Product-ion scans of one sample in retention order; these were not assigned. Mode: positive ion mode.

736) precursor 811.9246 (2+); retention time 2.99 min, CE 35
666.2137 / 97 | 680.0004 / 154 | 680.6179 / 421 | 722.8614 / 97 | 736.8444 / 999 | 737.4586 / 250 | 738.0598 / 104 | 788.4392 / 153 | 793.7137 / 105 | 1165.5391 / 159

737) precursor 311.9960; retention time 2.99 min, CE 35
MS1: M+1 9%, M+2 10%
177.0271 / 56 | 203.9137 / 181 | 206.0617 / 81 | 210.0643 / 43 | 211.0441 / 47 | 246.0482 / 496 | 247.0997 / 128 | 248.0483 / 295 | 269.9153 / 479 | 283.9109 / 999

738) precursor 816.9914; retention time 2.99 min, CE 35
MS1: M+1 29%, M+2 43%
343.9902 / 91 | 345.9708 / 159 | 348.0043 / 63 | 437.9257 / 277 | 439.0928 / 118 | 439.9551 / 999 | 440.9899 / 186 | 441.9762 / 432 | 533.8889 / 146 | 619.0830 / 57

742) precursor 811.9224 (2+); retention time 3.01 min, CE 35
666.5064 / 149 | 680.2408 / 554 | 681.0553 / 196 | 722.8649 / 131 | 736.7784 / 999 | 737.6400 / 500 | 788.5864 / 235 | 802.1863 / 102 | 1164.5322 / 101 | 1165.5626 / 192

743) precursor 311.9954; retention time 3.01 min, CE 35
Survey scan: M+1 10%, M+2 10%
203.9568 / 184 | 205.9766 / 74 | 210.1066 / 60 | 211.1490 / 60 | 246.0276 / 515 | 247.1054 / 158 | 248.0442 / 247 | 269.9079 / 472 | 283.0143 / 135 | 284.0655 / 999

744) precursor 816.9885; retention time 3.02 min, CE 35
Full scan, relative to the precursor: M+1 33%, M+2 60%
242.0205 / 86 | 343.9447 / 83 | 345.9426 / 152 | 347.9246 / 90 | 437.9670 / 334 | 439.1670 / 214 | 439.9284 / 999 | 441.0472 / 254 | 441.9389 / 420 | 533.9572 / 152

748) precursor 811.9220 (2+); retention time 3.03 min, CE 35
666.2531 / 115 | 680.2747 / 444 | 681.0423 / 195 | 722.7918 / 149 | 736.8168 / 999 | 737.5455 / 501 | 788.3130 / 150 | 789.0336 / 126 | 802.2130 / 119 | 1165.5759 / 179

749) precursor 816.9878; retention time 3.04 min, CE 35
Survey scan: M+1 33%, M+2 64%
242.0884 / 90 | 343.9225 / 78 | 345.9659 / 136 | 437.9735 / 311 | 439.0708 / 173 | 439.9715 / 999 | 440.9416 / 209 | 441.9261 / 519 | 534.0619 / 117 | 535.9661 / 79

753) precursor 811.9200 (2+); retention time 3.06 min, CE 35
666.1983 / 147 | 679.9282 / 125 | 680.5689 / 600 | 722.7924 / 133 | 736.8130 / 999 | 737.5103 / 482 | 788.3221 / 183 | 789.0522 / 122 | 793.7802 / 139 | 1165.5670 / 184

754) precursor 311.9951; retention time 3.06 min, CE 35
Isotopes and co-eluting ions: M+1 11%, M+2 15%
204.0504 / 200 | 205.9876 / 80 | 211.0723 / 72 | 246.0522 / 630 | 247.0161 / 184 | 248.0644 / 296 | 269.1246 / 78 | 269.9625 / 507 | 283.1572 / 222 | 284.0463 / 999

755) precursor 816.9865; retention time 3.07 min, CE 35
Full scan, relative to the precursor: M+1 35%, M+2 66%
345.9925 / 178 | 348.0469 / 83 | 437.9351 / 275 | 439.0695 / 135 | 439.9383 / 999 | 440.9539 / 182 | 441.9662 / 526 | 457.3555 / 87 | 533.9816 / 116 | 535.9870 / 76

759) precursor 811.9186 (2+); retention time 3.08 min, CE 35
666.2567 / 125 | 680.2492 / 426 | 681.0558 / 177 | 722.8160 / 88 | 736.8375 / 999 | 737.6243 / 316 | 788.5577 / 225 | 793.5984 / 79 | 1165.5198 / 190 | 1222.6031 / 85

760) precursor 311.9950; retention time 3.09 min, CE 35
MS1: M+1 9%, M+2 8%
177.0876 / 52 | 203.9898 / 147 | 205.9918 / 83 | 246.0787 / 546 | 247.0558 / 108 | 248.0132 / 266 | 249.0385 / 55 | 269.9386 / 493 | 283.1603 / 52 | 284.0331 / 999

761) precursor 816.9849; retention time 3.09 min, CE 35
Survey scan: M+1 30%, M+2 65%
242.0181 / 82 | 344.0664 / 97 | 345.9828 / 181 | 437.9879 / 305 | 439.1573 / 177 | 440.0475 / 999 | 441.0205 / 226 | 441.9561 / 529 | 534.0823 / 129 | 535.9717 / 85

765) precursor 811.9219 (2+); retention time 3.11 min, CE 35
666.1893 / 107 | 680.3129 / 449 | 681.1309 / 136 | 722.8388 / 97 | 736.4748 / 169 | 737.2349 / 999 | 788.5516 / 195 | 793.7077 / 102 | 802.2235 / 81 | 1165.5773 / 161

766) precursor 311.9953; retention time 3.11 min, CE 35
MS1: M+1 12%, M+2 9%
204.0053 / 216 | 206.0029 / 104 | 210.1265 / 57 | 211.1732 / 63 | 246.0530 / 651 | 247.1097 / 152 | 248.1604 / 325 | 269.8864 / 581 | 283.2017 / 132 | 284.0524 / 999

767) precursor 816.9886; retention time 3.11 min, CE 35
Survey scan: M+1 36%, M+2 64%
242.1129 / 65 | 344.0701 / 71 | 346.0108 / 138 | 438.0361 / 270 | 439.1264 / 120 | 439.9979 / 999 | 441.0150 / 181 | 441.9628 / 438 | 534.0148 / 141 | 535.9879 / 73

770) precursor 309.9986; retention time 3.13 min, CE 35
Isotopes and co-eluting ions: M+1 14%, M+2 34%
176.8950 / 50 | 202.0246 / 82 | 204.0841 / 187 | 209.0750 / 67 | 244.0496 / 261 | 245.1181 / 70 | 246.0987 / 556 | 247.1520 / 81 | 267.9586 / 513 | 281.9496 / 999

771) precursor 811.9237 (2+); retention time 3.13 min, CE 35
666.5964 / 110 | 680.2604 / 481 | 680.9990 / 209 | 723.0313 / 150 | 736.7800 / 999 | 737.5239 / 436 | 788.2442 / 128 | 789.0291 / 114 | 793.7101 / 96 | 1165.5519 / 163

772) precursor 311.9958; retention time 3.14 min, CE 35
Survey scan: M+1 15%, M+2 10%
203.9695 / 212 | 205.9849 / 94 | 245.0970 / 73 | 246.0846 / 621 | 247.0994 / 229 | 248.0639 / 316 | 269.1133 / 123 | 270.0149 / 446 | 283.1074 / 283 | 284.0500 / 999

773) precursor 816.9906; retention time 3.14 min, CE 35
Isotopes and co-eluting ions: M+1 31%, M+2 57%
242.1496 / 88 | 344.0313 / 86 | 346.0978 / 178 | 438.0120 / 297 | 439.0693 / 195 | 439.9587 / 999 | 441.0942 / 309 | 441.9869 / 427 | 533.9710 / 142 | 536.0175 / 90

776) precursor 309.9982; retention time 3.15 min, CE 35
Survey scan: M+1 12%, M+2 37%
177.0107 / 61 | 202.0493 / 91 | 204.0839 / 202 | 209.0567 / 64 | 244.0231 / 291 | 245.1927 / 81 | 246.0818 / 549 | 247.1312 / 81 | 267.9855 / 468 | 281.9566 / 999

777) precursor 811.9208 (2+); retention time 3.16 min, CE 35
666.2493 / 89 | 680.0212 / 139 | 680.6661 / 387 | 722.8093 / 95 | 736.9695 / 999 | 788.5450 / 171 | 794.1265 / 71 | 802.2214 / 73 | 1164.5559 / 69 | 1165.5107 / 138

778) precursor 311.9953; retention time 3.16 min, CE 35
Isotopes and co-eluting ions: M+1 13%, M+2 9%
177.0614 / 53 | 204.0242 / 189 | 205.9902 / 105 | 211.1758 / 81 | 246.0227 / 553 | 247.1422 / 106 | 248.0376 / 314 | 269.8710 / 542 | 283.0259 / 52 | 284.0236 / 999

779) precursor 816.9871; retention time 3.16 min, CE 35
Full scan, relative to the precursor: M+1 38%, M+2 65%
242.1000 / 69 | 343.9739 / 112 | 346.0190 / 170 | 437.9420 / 288 | 439.1343 / 182 | 439.9857 / 999 | 441.0079 / 188 | 441.9788 / 480 | 533.9485 / 144 | 536.0596 / 86

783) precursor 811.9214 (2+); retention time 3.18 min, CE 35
666.5270 / 119 | 680.4222 / 611 | 723.0060 / 151 | 736.5291 / 299 | 737.1816 / 999 | 788.5005 / 244 | 793.7453 / 102 | 802.1767 / 95 | 1164.5930 / 82 | 1165.5352 / 170

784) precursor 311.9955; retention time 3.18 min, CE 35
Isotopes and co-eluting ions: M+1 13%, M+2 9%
177.0943 / 67 | 204.1309 / 160 | 206.0506 / 82 | 211.1469 / 70 | 246.0610 / 555 | 247.1032 / 153 | 248.0796 / 297 | 270.0697 / 483 | 283.0059 / 74 | 284.0060 / 999

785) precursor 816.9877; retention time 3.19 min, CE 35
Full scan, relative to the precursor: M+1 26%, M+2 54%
242.0942 / 66 | 343.8940 / 86 | 345.9738 / 151 | 437.9621 / 290 | 439.1105 / 138 | 439.9844 / 999 | 440.9861 / 198 | 441.9423 / 513 | 533.9409 / 111 | 535.9065 / 74

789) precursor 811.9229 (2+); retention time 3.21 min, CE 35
666.3322 / 127 | 680.3256 / 501 | 681.1001 / 147 | 723.0417 / 166 | 736.8004 / 999 | 737.5102 / 399 | 788.5528 / 252 | 793.6637 / 117 | 1164.6947 / 85 | 1165.6111 / 188

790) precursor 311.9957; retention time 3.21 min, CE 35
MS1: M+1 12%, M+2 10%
203.9849 / 200 | 205.9723 / 92 | 210.1559 / 61 | 211.1031 / 76 | 246.0623 / 593 | 247.0358 / 152 | 248.0192 / 294 | 269.8301 / 548 | 283.1776 / 151 | 284.0596 / 999

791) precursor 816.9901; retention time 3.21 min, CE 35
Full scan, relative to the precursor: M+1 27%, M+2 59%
346.0767 / 209 | 348.1175 / 78 | 437.9366 / 250 | 439.0992 / 158 | 440.0108 / 999 | 441.0074 / 218 | 442.0181 / 418 | 457.5606 / 96 | 534.0059 / 146 | 619.1105 / 84

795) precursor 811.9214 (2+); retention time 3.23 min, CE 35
666.2617 / 96 | 680.3434 / 379 | 681.0684 / 136 | 722.8412 / 97 | 736.9731 / 999 | 738.0335 / 77 | 788.3941 / 137 | 793.7090 / 70 | 802.2100 / 73 | 1165.5795 / 129

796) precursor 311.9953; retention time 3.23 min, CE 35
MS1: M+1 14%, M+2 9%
203.9913 / 202 | 206.0342 / 100 | 210.1530 / 70 | 246.0178 / 627 | 247.0773 / 164 | 248.0529 / 324 | 269.2681 / 80 | 270.0266 / 477 | 283.1972 / 143 | 284.0378 / 999

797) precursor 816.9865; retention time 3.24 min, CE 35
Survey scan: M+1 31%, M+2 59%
242.1208 / 77 | 345.9515 / 181 | 437.9785 / 260 | 439.1622 / 165 | 439.9663 / 999 | 440.9900 / 164 | 441.9903 / 460 | 457.5178 / 70 | 533.9828 / 99 | 619.1015 / 78

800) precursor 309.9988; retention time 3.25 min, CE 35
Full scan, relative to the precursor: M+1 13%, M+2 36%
202.0742 / 92 | 204.0882 / 193 | 208.0407 / 60 | 209.0796 / 60 | 244.0667 / 283 | 245.2609 / 74 | 246.0966 / 548 | 247.1105 / 70 | 267.9288 / 475 | 281.9196 / 999

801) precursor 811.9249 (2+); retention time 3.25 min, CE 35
666.2589 / 115 | 680.4842 / 471 | 722.8890 / 94 | 736.8476 / 999 | 737.5532 / 325 | 788.4090 / 189 | 789.1153 / 83 | 794.0576 / 89 | 1164.6565 / 88 | 1165.5515 / 155

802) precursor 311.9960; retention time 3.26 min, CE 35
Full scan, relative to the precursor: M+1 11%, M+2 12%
177.0098 / 65 | 203.9243 / 202 | 206.0992 / 85 | 211.0248 / 82 | 246.1018 / 551 | 247.0752 / 136 | 248.0617 / 322 | 269.9433 / 438 | 283.3467 / 120 | 284.1088 / 999

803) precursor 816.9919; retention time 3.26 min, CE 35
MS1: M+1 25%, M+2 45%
344.0754 / 93 | 345.9981 / 178 | 347.9585 / 78 | 437.9391 / 294 | 439.1253 / 154 | 439.9818 / 999 | 440.9598 / 227 | 441.9349 / 530 | 533.7542 / 114 | 535.9144 / 77

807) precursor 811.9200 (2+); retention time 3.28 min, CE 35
666.2903 / 94 | 680.2628 / 364 | 681.0410 / 170 | 722.8625 / 103 | 736.3328 / 112 | 737.0162 / 999 | 788.4257 / 152 | 793.6882 / 82 | 802.1778 / 74 | 1165.5183 / 154

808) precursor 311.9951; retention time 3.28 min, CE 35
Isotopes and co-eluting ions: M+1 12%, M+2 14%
176.9986 / 63 | 204.0359 / 175 | 205.9768 / 100 | 211.2059 / 72 | 245.9900 / 603 | 247.0366 / 136 | 248.0236 / 324 | 269.9221 / 522 | 283.2215 / 124 | 284.0430 / 999

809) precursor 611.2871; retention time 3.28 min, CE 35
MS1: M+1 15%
195.1599 / 138 | 366.1807 / 118 | 397.2354 / 426 | 398.2482 / 852 | 399.2110 / 197 | 437.1582 / 120 | 448.1810 / 448 | 449.2033 / 999 | 450.2756 / 251 | 578.3115 / 265

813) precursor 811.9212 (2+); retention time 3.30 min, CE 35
666.5219 / 100 | 679.8688 / 90 | 680.5889 / 543 | 722.7886 / 98 | 736.8599 / 999 | 737.5401 / 293 | 788.3540 / 172 | 789.0905 / 91 | 793.6740 / 105 | 1165.5649 / 171

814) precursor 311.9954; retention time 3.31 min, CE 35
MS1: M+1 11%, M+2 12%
203.9665 / 186 | 206.0698 / 92 | 210.1458 / 53 | 211.0990 / 57 | 246.0474 / 592 | 247.1174 / 126 | 248.0710 / 325 | 269.9473 / 522 | 283.0903 / 65 | 284.0712 / 999

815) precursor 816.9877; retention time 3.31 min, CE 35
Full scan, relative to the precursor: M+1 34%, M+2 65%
242.0067 / 97 | 344.0893 / 68 | 346.0411 / 170 | 437.9691 / 268 | 439.1201 / 184 | 439.9728 / 999 | 440.9763 / 185 | 441.9672 / 539 | 533.8503 / 184 | 535.9710 / 97

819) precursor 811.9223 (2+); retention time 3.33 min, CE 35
666.2669 / 136 | 680.2628 / 484 | 681.0295 / 195 | 722.8424 / 138 | 736.7974 / 999 | 737.5642 / 500 | 788.6188 / 233 | 793.8082 / 124 | 1164.6141 / 95 | 1165.5823 / 187

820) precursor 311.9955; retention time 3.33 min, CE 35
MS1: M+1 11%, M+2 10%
176.8870 / 69 | 204.0133 / 209 | 205.9756 / 102 | 246.0436 / 607 | 247.0467 / 196 | 248.0537 / 313 | 268.9289 / 75 | 269.9174 / 482 | 283.0710 / 226 | 284.0089 / 999

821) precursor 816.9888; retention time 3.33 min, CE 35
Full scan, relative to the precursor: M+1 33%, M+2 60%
242.0366 / 89 | 345.9297 / 157 | 347.9422 / 63 | 437.9799 / 288 | 439.1963 / 178 | 439.9412 / 999 | 441.0090 / 185 | 441.9817 / 430 | 533.9363 / 118 | 619.0380 / 85

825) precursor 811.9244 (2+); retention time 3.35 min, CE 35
666.2277 / 109 | 680.4289 / 568 | 722.8834 / 146 | 736.3394 / 117 | 737.0109 / 999 | 737.9741 / 139 | 788.5664 / 238 | 793.6389 / 86 | 802.1402 / 71 | 1165.5215 / 180

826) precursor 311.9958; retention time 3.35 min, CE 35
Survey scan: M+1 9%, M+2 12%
177.0283 / 49 | 203.9921 / 215 | 206.0665 / 111 | 211.0999 / 55 | 246.0276 / 619 | 247.1034 / 128 | 248.0782 / 295 | 269.8994 / 589 | 283.2747 / 101 | 283.9708 / 999

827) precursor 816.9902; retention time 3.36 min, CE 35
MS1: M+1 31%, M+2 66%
242.0555 / 64 | 343.9355 / 71 | 345.9790 / 136 | 437.9818 / 296 | 439.0099 / 124 | 439.9752 / 999 | 441.0372 / 205 | 441.9641 / 441 | 534.0208 / 122 | 535.9881 / 67

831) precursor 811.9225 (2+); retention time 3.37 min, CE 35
666.2676 / 112 | 680.4315 / 631 | 722.7900 / 128 | 736.7966 / 999 | 737.5553 / 386 | 788.3118 / 164 | 789.0529 / 106 | 793.6226 / 115 | 802.2144 / 102 | 1165.5499 / 202

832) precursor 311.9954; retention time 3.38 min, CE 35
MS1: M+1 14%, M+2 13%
176.9491 / 50 | 204.0051 / 182 | 206.0936 / 82 | 210.0575 / 43 | 211.0590 / 55 | 246.0409 / 549 | 247.1458 / 108 | 248.0695 / 294 | 269.9095 / 507 | 283.9387 / 999

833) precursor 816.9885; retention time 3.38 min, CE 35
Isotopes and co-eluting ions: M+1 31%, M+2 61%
242.0561 / 99 | 344.0563 / 90 | 346.0273 / 152 | 437.9174 / 280 | 439.0806 / 163 | 439.9445 / 999 | 441.0018 / 298 | 441.9695 / 461 | 457.5363 / 110 | 533.9395 / 151

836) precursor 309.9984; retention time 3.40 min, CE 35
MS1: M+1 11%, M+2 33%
177.0974 / 54 | 202.0009 / 114 | 203.9803 / 192 | 209.0739 / 73 | 244.0442 / 303 | 245.1703 / 92 | 246.0451 / 629 | 247.0280 / 82 | 267.8939 / 488 | 282.0151 / 999

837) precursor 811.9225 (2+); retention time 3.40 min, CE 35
666.2337 / 101 | 680.2664 / 457 | 681.0561 / 204 | 722.8369 / 109 | 736.4476 / 193 | 737.0613 / 999 | 737.9610 / 90 | 788.3393 / 175 | 789.0052 / 107 | 1165.5417 / 182

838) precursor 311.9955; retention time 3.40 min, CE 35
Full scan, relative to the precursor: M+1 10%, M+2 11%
176.9612 / 63 | 203.9054 / 180 | 205.9784 / 77 | 211.1316 / 49 | 246.0563 / 487 | 247.0906 / 143 | 248.0574 / 271 | 269.9246 / 526 | 283.0803 / 81 | 284.0226 / 999

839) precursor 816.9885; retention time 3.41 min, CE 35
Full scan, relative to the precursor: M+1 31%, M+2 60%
344.0297 / 71 | 345.9522 / 133 | 437.9480 / 276 | 439.1365 / 154 | 439.9630 / 999 | 440.9998 / 178 | 441.9526 / 432 | 457.2550 / 75 | 533.2358 / 65 | 534.0179 / 125

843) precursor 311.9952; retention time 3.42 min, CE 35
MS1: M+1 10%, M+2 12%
203.9264 / 222 | 206.0093 / 95 | 210.0850 / 59 | 211.0617 / 63 | 246.0045 / 625 | 247.0650 / 160 | 248.0322 / 324 | 269.8224 / 505 | 283.1223 / 100 | 284.1000 / 999

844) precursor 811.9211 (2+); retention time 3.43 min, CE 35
666.2555 / 142 | 680.2607 / 430 | 681.0381 / 171 | 722.9975 / 152 | 736.7757 / 999 | 737.5488 / 418 | 788.5723 / 249 | 794.1042 / 92 | 1066.6111 / 97 | 1165.5042 / 209

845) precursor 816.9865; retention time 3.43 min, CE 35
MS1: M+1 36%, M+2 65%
343.9413 / 127 | 345.9030 / 208 | 347.9801 / 88 | 437.9152 / 310 | 439.0894 / 193 | 439.9771 / 999 | 441.0003 / 212 | 441.9840 / 487 | 457.4046 / 94 | 533.9672 / 143

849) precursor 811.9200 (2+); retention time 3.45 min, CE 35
666.2170 / 147 | 680.2610 / 460 | 681.0369 / 193 | 723.0489 / 128 | 736.8113 / 999 | 737.5119 / 391 | 788.5600 / 251 | 793.7266 / 89 | 802.5801 / 83 | 1165.4734 / 192

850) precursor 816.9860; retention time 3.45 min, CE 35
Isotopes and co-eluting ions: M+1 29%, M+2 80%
242.0493 / 103 | 344.0780 / 77 | 345.9760 / 195 | 348.0018 / 90 | 437.9875 / 354 | 439.1220 / 143 | 439.9888 / 999 | 441.0124 / 170 | 442.0513 / 539 | 534.0411 / 130

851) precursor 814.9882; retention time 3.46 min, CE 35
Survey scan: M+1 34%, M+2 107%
242.0854 / 100 | 343.9744 / 167 | 346.0623 / 131 | 437.9824 / 821 | 439.0093 / 175 | 439.9659 / 999 | 440.9696 / 69 | 532.0750 / 82 | 533.9365 / 120 | 619.0814 / 71

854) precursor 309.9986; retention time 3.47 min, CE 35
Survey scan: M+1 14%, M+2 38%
177.0289 / 62 | 202.0017 / 85 | 203.9893 / 202 | 208.0720 / 46 | 244.0943 / 275 | 245.1746 / 69 | 246.0476 / 547 | 247.1170 / 93 | 267.9251 / 478 | 281.9720 / 999

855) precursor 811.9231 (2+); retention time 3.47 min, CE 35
666.2488 / 128 | 680.3004 / 575 | 681.1023 / 190 | 722.9198 / 124 | 736.7866 / 999 | 737.4293 / 353 | 738.0468 / 108 | 788.5767 / 252 | 794.1037 / 98 | 1165.5778 / 189

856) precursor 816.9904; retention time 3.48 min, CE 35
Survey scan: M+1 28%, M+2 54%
242.0793 / 68 | 344.0192 / 72 | 346.0348 / 216 | 348.0655 / 76 | 437.9965 / 313 | 439.0880 / 175 | 439.9473 / 999 | 441.0217 / 310 | 441.9301 / 490 | 533.9548 / 137

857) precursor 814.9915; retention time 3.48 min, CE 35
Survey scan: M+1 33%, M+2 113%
242.0807 / 94 | 344.0192 / 156 | 346.0476 / 154 | 437.9860 / 726 | 439.1210 / 178 | 439.9631 / 999 | 440.9443 / 74 | 531.9540 / 93 | 533.9928 / 136 | 619.0764 / 60

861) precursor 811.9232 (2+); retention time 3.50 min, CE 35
666.2017 / 88 | 680.0058 / 135 | 680.6364 / 325 | 722.8061 / 91 | 736.9725 / 999 | 788.5630 / 167 | 793.7115 / 83 | 802.1979 / 85 | 1164.5732 / 57 | 1165.5779 / 136

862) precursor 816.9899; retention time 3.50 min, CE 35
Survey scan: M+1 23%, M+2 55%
242.1120 / 72 | 343.9111 / 80 | 346.0377 / 147 | 348.0308 / 73 | 438.0030 / 241 | 438.9993 / 112 | 439.9587 / 999 | 441.0119 / 221 | 441.9277 / 458 | 534.0112 / 132

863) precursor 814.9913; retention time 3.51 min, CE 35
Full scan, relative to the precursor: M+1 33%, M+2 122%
242.1048 / 86 | 343.9669 / 160 | 345.9626 / 150 | 437.9289 / 809 | 439.0928 / 215 | 439.9825 / 999 | 531.9485 / 105 | 533.9897 / 140 | 617.0745 / 55 | 619.0923 / 74

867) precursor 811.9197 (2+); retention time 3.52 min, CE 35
666.5214 / 135 | 680.3040 / 483 | 681.0762 / 192 | 723.0208 / 140 | 736.7789 / 999 | 737.5097 / 393 | 788.5973 / 257 | 794.0854 / 101 | 1165.5054 / 168 | 1222.6173 / 92

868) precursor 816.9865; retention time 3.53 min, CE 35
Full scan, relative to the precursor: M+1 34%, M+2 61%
242.1509 / 79 | 344.0582 / 67 | 345.9827 / 191 | 348.0587 / 74 | 437.9909 / 269 | 439.1281 / 128 | 440.0258 / 999 | 440.9860 / 249 | 441.9769 / 482 | 533.9741 / 111

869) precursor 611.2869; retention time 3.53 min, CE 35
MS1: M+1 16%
195.1555 / 109 | 366.2968 / 113 | 397.2422 / 361 | 398.2936 / 847 | 399.3461 / 200 | 437.2847 / 120 | 448.1627 / 477 | 449.2533 / 999 | 450.2746 / 272 | 578.1653 / 310

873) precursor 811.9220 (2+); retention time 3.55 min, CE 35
666.5349 / 116 | 680.2729 / 475 | 681.0191 / 185 | 723.1103 / 148 | 736.7929 / 999 | 737.5186 / 422 | 788.5746 / 240 | 793.7265 / 114 | 802.1956 / 90 | 1165.5090 / 190

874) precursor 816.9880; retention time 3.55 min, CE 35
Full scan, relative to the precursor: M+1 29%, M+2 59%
344.0406 / 91 | 346.0613 / 151 | 437.9612 / 283 | 439.0967 / 170 | 439.9985 / 999 | 441.0190 / 226 | 442.0223 / 450 | 533.9787 / 140 | 536.0385 / 70 | 619.1003 / 68

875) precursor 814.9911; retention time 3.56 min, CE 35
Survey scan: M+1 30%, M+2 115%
242.0630 / 80 | 343.9963 / 140 | 345.9627 / 175 | 437.9375 / 799 | 438.9905 / 168 | 439.9658 / 999 | 457.3127 / 76 | 531.8969 / 123 | 534.0204 / 189 | 619.1260 / 60

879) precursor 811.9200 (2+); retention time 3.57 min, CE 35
666.2421 / 94 | 679.8588 / 84 | 680.5272 / 378 | 722.8671 / 106 | 736.9473 / 999 | 737.8909 / 75 | 788.3609 / 90 | 789.0435 / 71 | 1164.6250 / 67 | 1165.5750 / 125

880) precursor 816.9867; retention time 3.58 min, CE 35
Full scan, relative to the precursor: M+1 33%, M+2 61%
343.9053 / 77 | 345.9673 / 153 | 347.9662 / 63 | 437.9830 / 303 | 439.1232 / 180 | 439.9942 / 999 | 440.9801 / 233 | 441.9985 / 488 | 533.9971 / 132 | 535.9736 / 75

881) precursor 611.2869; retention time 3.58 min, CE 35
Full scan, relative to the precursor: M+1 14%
195.1075 / 132 | 366.1890 / 111 | 397.2405 / 437 | 398.2303 / 925 | 399.1920 / 189 | 437.1630 / 148 | 448.2152 / 452 | 449.1904 / 999 | 450.2358 / 218 | 578.2718 / 289

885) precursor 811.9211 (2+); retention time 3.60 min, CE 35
666.3991 / 165 | 680.2328 / 497 | 681.0028 / 219 | 722.9870 / 174 | 736.7968 / 999 | 737.5150 / 438 | 788.5488 / 255 | 1066.5376 / 112 | 1164.5955 / 109 | 1165.5647 / 226

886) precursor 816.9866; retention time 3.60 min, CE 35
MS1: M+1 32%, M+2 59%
242.0395 / 84 | 343.9079 / 74 | 345.9280 / 187 | 437.9333 / 345 | 439.1240 / 179 | 439.9571 / 999 | 441.0203 / 244 | 441.9938 / 451 | 533.8995 / 123 | 536.0914 / 73

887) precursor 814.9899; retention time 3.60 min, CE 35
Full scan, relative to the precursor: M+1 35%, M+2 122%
242.2452 / 70 | 344.0389 / 144 | 346.0222 / 124 | 437.9602 / 786 | 439.0011 / 170 | 439.9615 / 999 | 455.5543 / 62 | 531.9365 / 73 | 534.0143 / 130 | 619.0231 / 60

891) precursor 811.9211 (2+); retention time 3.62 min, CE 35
666.3027 / 135 | 680.2935 / 464 | 681.1080 / 146 | 723.0238 / 177 | 736.7963 / 999 | 737.5624 / 393 | 788.6665 / 248 | 793.7549 / 97 | 802.2779 / 84 | 1165.5050 / 180

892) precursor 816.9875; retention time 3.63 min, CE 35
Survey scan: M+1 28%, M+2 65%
242.0977 / 81 | 343.9102 / 85 | 346.0715 / 161 | 437.9532 / 300 | 439.2396 / 217 | 440.0324 / 999 | 441.0223 / 215 | 441.9756 / 482 | 533.9887 / 161 | 536.0515 / 71

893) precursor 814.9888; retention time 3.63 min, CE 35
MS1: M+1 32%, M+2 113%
242.0999 / 86 | 344.0284 / 170 | 345.9609 / 134 | 437.9561 / 736 | 438.9815 / 159 | 439.9796 / 999 | 441.0832 / 50 | 532.0251 / 112 | 534.0791 / 122 | 619.1401 / 63

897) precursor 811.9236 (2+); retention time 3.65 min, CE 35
666.3231 / 130 | 679.8901 / 100 | 680.5432 / 509 | 722.8289 / 116 | 736.8591 / 999 | 737.5681 / 301 | 788.3132 / 154 | 793.6197 / 84 | 802.1603 / 83 | 1165.6104 / 195

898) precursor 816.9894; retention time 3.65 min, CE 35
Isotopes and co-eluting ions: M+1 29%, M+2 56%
242.0807 / 78 | 343.9390 / 67 | 345.9623 / 170 | 348.0303 / 75 | 437.9161 / 280 | 438.9385 / 125 | 439.9410 / 999 | 441.0328 / 200 | 441.9666 / 519 | 533.9686 / 127

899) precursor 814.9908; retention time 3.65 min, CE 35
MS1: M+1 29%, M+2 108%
242.1553 / 96 | 343.9276 / 167 | 346.0201 / 144 | 437.9001 / 838 | 439.0956 / 125 | 440.0248 / 999 | 441.0394 / 62 | 531.9689 / 107 | 534.1267 / 127 | 619.1910 / 87

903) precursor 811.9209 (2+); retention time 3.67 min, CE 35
666.2341 / 130 | 680.2511 / 515 | 681.0660 / 210 | 723.0838 / 172 | 736.8110 / 999 | 737.5241 / 440 | 788.5744 / 253 | 794.0301 / 98 | 1164.7129 / 100 | 1165.5503 / 195

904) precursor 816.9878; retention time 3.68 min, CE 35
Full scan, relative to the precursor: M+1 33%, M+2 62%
242.1094 / 79 | 344.0229 / 87 | 345.9836 / 184 | 437.9772 / 314 | 439.1359 / 172 | 439.9900 / 999 | 440.9897 / 226 | 442.0899 / 537 | 534.0124 / 150 | 619.0859 / 82

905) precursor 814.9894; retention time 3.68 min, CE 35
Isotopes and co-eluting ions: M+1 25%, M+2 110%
242.0373 / 101 | 344.0886 / 127 | 345.9604 / 160 | 437.9518 / 812 | 438.9370 / 179 | 439.9385 / 999 | 455.6883 / 50 | 457.7989 / 48 | 531.9783 / 100 | 533.9205 / 119

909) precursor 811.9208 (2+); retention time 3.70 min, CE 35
666.2645 / 148 | 680.2628 / 454 | 681.0029 / 175 | 722.8169 / 104 | 736.7661 / 999 | 737.6445 / 423 | 788.5862 / 240 | 793.6666 / 92 | 802.3436 / 93 | 1165.6169 / 159

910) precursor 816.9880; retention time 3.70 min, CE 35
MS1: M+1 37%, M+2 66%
242.1061 / 105 | 344.0016 / 76 | 345.9524 / 167 | 437.9392 / 286 | 439.1384 / 150 | 440.0118 / 999 | 441.1463 / 251 | 441.9925 / 487 | 533.9791 / 156 | 619.0605 / 80

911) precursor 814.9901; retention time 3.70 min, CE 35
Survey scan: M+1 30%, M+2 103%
242.0985 / 74 | 344.0041 / 154 | 345.9808 / 136 | 437.9473 / 804 | 439.1127 / 173 | 439.9630 / 999 | 457.4872 / 66 | 531.9853 / 95 | 533.9468 / 133 | 619.0599 / 73

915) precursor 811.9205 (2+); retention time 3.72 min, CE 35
666.1937 / 97 | 680.2758 / 343 | 680.9139 / 129 | 723.0906 / 134 | 736.9892 / 999 | 738.0386 / 74 | 788.5627 / 187 | 793.6494 / 84 | 1164.5522 / 60 | 1165.5081 / 140

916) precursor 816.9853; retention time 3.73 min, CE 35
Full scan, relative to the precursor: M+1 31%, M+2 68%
242.0075 / 68 | 343.9463 / 96 | 346.0010 / 178 | 348.0041 / 70 | 438.0555 / 294 | 439.0201 / 128 | 439.9608 / 999 | 440.9725 / 191 | 442.0162 / 465 | 533.9597 / 158

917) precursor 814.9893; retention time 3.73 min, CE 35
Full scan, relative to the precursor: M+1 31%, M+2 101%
242.1054 / 104 | 343.9829 / 145 | 346.0151 / 144 | 437.9612 / 794 | 438.9834 / 169 | 439.9816 / 999 | 441.0250 / 58 | 531.9651 / 114 | 533.9993 / 126 | 619.1494 / 59

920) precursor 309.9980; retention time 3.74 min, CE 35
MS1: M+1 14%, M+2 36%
177.0828 / 66 | 202.1310 / 106 | 203.9979 / 198 | 209.1536 / 55 | 244.0636 / 275 | 245.0298 / 68 | 246.0519 / 525 | 247.0355 / 85 | 268.0314 / 466 | 281.9647 / 999

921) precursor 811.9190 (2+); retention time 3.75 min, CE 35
666.5865 / 124 | 680.2252 / 509 | 681.0672 / 236 | 723.0207 / 193 | 736.7800 / 999 | 737.5128 / 442 | 788.7569 / 290 | 794.0021 / 103 | 1164.6479 / 102 | 1165.5646 / 160

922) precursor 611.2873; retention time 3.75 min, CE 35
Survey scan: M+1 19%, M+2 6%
195.1247 / 122 | 366.2138 / 110 | 397.2061 / 372 | 398.2250 / 861 | 399.2413 / 153 | 437.2086 / 141 | 448.1490 / 423 | 449.1804 / 999 | 450.2061 / 178 | 578.2295 / 294

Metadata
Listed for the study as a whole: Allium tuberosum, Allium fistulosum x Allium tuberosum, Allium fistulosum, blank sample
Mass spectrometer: LTQ-FT (Thermo Fisher Scientific)
Sample: cultivar: Nakamidori; organism: Allium fistulosum x Allium tuberosum; tissue: leaf
Dataset: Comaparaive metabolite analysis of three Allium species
